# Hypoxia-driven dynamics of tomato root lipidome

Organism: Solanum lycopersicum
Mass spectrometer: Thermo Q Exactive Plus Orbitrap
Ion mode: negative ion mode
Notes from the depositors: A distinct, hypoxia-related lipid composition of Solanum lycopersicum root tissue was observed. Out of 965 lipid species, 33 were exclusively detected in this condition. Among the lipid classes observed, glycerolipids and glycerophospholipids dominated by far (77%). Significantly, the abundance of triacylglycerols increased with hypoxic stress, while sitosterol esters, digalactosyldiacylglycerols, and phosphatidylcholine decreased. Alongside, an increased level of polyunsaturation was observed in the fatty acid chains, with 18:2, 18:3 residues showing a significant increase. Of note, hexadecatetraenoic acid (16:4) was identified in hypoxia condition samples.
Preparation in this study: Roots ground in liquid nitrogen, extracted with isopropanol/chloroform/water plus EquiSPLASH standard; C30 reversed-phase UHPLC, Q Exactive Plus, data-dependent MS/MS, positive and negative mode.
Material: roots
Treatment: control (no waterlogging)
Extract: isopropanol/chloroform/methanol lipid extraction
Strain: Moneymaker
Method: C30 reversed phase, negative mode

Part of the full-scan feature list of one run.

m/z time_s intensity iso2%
280.8984 1091 5.5e4 -
490.7863 1091 5.3e4 -
453.4318 1091 5.3e4 -
136.8905 1093 5.7e5 -
974.6244 1093 2.1e5 26
340.8597 1093 1.0e5 -
937.5346 1093 1.0e5 -
637.5055 1093 7.0e4 -
691.4257 1093 5.4e4 -
306.9065 1093 5.2e4 -
119.9320 1096 5.8e4 -
861.6507 1098 5.0e5 -
158.9678 1098 1.6e5 -
112.9977 1098 7.9e4 -
814.6414 1099 7.2e4 -
922.6405 1099 5.5e4 -
225.0613 1101 5.4e4 -
714.5078 1103 2.5e5 -
112.9803 1103 2.1e5 -
176.9125 1106 2.3e5 -
115.9596 1106 1.3e5 -
870.6229 1106 7.6e4 -
100.9446 1106 6.8e4 -
158.9680 1107 1.5e5 -
116.9680 1107 9.3e4 -
115.9152 1109 2.0e5 -
146.9266 1109 1.8e5 -
118.9315 1109 1.6e5 -
160.9345 1109 1.3e5 -
113.0243 1109 1.2e5 -
257.9084 1109 1.1e5 -
144.9167 1109 9.7e4 -
144.9793 1109 7.3e4 -
161.9176 1109 6.7e4 -
200.8508 1111 1.4e5 -
160.8916 1111 1.4e5 -
206.9723 1111 8.3e4 -
112.9977 1111 7.9e4 -
127.0388 1111 7.6e4 -
204.8821 1111 6.0e4 -
132.9274 1111 5.2e4 -
842.5872 1112 1.7e5 -
116.8867 1112 7.9e4 -
144.8661 1112 7.4e4 -
335.9124 1112 6.2e4 -
417.8760 1114 1.7e5 -
583.1366 1114 1.4e5 -
158.8921 1114 8.3e4 -
112.9807 1115 2.3e5 -
744.5554 1117 1.3e5 -
332.8267 1117 1.1e5 -
409.8451 1117 5.9e4 -
782.5706 1119 7.8e4 -
709.5620 1122 5.4e4 -
158.9105 1123 9.8e4 -
158.9642 1123 6.0e4 -
331.8288 1123 5.7e4 -
158.9813 1125 1.4e5 -
112.9976 1125 1.0e5 -
846.6223 1127 9.5e4 -
127.0388 1127 8.2e4 -
144.8652 1127 7.2e4 -
906.6449 1127 6.0e4 -
112.9802 1128 2.1e5 -
844.6523 1128 2.0e5 11
112.9453 1128 1.7e5 -
115.8789 1128 1.4e5 -
232.0435 1128 6.9e4 -
100.9445 1128 6.0e4 -
609.5577 1130 1.1e5 -
723.5353 1130 8.8e4 -
158.8915 1130 4.9e4 -
740.6049 1131 1.7e5 -
115.9154 1131 1.7e5 -
116.9689 1131 8.6e4 -
260.9053 1131 6.2e4 -
808.5918 1131 5.9e4 -
854.5825 1133 1.4e5 20
115.9605 1133 1.4e5 -
228.8535 1133 8.4e4 -
144.9792 1133 7.4e4 -
335.9125 1133 6.3e4 -
244.8487 1135 9.4e4 -
874.6630 1136 3.5e5 21
113.0232 1136 2.5e5 -
242.9057 1138 1.4e5 -
159.0401 1138 1.1e5 -
248.9603 1138 1.0e5 -
157.9000 1139 1.8e5 -
158.9105 1139 9.3e4 -
136.8905 1141 4.1e5 -
782.5709 1141 3.2e5 13
274.8960 1141 2.6e5 -
112.9908 1141 5.6e4 -
209.8494 1141 5.3e4 -
206.8503 1141 5.0e4 -
112.9804 1143 2.2e5 -
150.8885 1143 9.2e4 -
202.8568 1143 8.9e4 -
100.9446 1143 6.8e4 -
210.8483 1144 6.6e4 -
946.6909 1146 1.9e5 22
728.5241 1146 5.2e4 -
796.5871 1147 1.3e5 -
102.9364 1147 6.8e4 -
100.9245 1149 5.3e5 -
956.6142 1150 1.1e5 -
467.4471 1150 5.2e4 -
102.9306 1152 2.3e5 -
116.9237 1152 1.2e5 -
112.9454 1154 1.7e5 -
552.2025 1155 5.4e4 -
736.5716 1157 7.8e4 -
158.8922 1157 7.5e4 -
668.5837 1160 1.3e5 -
115.9149 1162 1.5e5 -
112.9976 1162 7.8e4 -
119.9334 1163 8.2e4 -
130.9278 1165 4.1e5 -
115.9155 1165 1.7e5 -
116.9229 1165 9.8e4 -
116.9683 1165 7.9e4 -
874.6630 1167 2.5e5 17
144.9282 1167 9.8e4 -
868.6075 1167 8.5e4 -
243.8241 1167 5.6e4 -
177.8837 1167 5.1e4 -
854.5920 1168 4.7e5 -
246.8237 1168 7.0e4 -
872.6389 1170 8.3e4 -
630.1286 1170 5.4e4 -
115.9405 1171 1.1e5 -
220.9544 1173 6.6e4 -
127.0388 1174 8.6e4 -
159.9818 1174 7.0e4 -
884.6392 1176 2.6e5 20
134.9206 1176 2.1e5 -
652.5880 1176 7.7e4 -
111.0075 1176 6.6e4 -
698.5944 1178 5.6e5 15
812.5719 1178 4.1e5 17
766.5819 1178 4.1e5 12
158.9098 1178 9.8e4 -
206.8827 1178 8.1e4 -
856.6023 1179 1.0e5 -
615.0748 1179 6.2e4 -
144.9795 1179 6.0e4 -
115.9153 1183 1.7e5 -
158.9676 1183 1.6e5 -
124.9901 1183 5.5e4 -
144.8663 1183 5.4e4 -
158.8922 1186 8.1e4 -
158.9649 1186 6.0e4 -
116.9313 1187 9.9e4 -
112.9803 1189 2.4e5 -
113.0245 1189 1.1e5 -
180.8832 1189 8.2e4 -
577.4994 1189 5.8e4 -
872.6388 1192 4.4e5 17
453.2262 1192 5.8e4 -
856.6520 1194 1.5e5 -
826.5975 1195 2.1e5 21
914.6130 1195 5.0e4 -
115.9154 1197 1.8e5 -
158.9685 1197 1.5e5 -
112.9977 1197 9.7e4 -
100.9447 1197 7.0e4 -
160.8916 1198 1.4e5 -
784.5866 1203 4.0e5 11
998.7228 1203 1.8e5 -
112.9445 1205 1.6e5 -
840.6124 1205 6.3e4 -
251.8853 1205 5.9e4 -
212.8490 1206 7.9e4 -
214.9088 1208 1.2e5 -
115.9405 1208 1.1e5 -
401.8810 1208 5.1e4 -
158.9680 1210 1.5e5 -
158.9810 1210 1.3e5 -
144.9282 1210 9.6e4 -
144.9803 1210 5.7e4 -
330.8571 1211 1.7e5 -
190.9205 1211 6.8e4 -
216.8792 1213 2.3e5 -
116.9238 1213 1.2e5 -
127.0387 1213 7.4e4 -
244.8230 1213 5.7e4 -
134.9206 1216 2.6e5 -
333.8561 1216 2.0e5 -
115.9153 1216 1.8e5 -
335.8562 1216 1.4e5 -
332.8267 1216 8.6e4 -
329.9017 1216 5.1e4 -
213.9102 1218 3.9e5 -
336.8558 1218 3.2e5 -
118.9351 1218 2.5e5 -
334.8548 1218 2.1e5 -
248.9604 1218 8.7e4 -
307.9044 1218 8.6e4 -
280.8984 1218 5.9e4 -
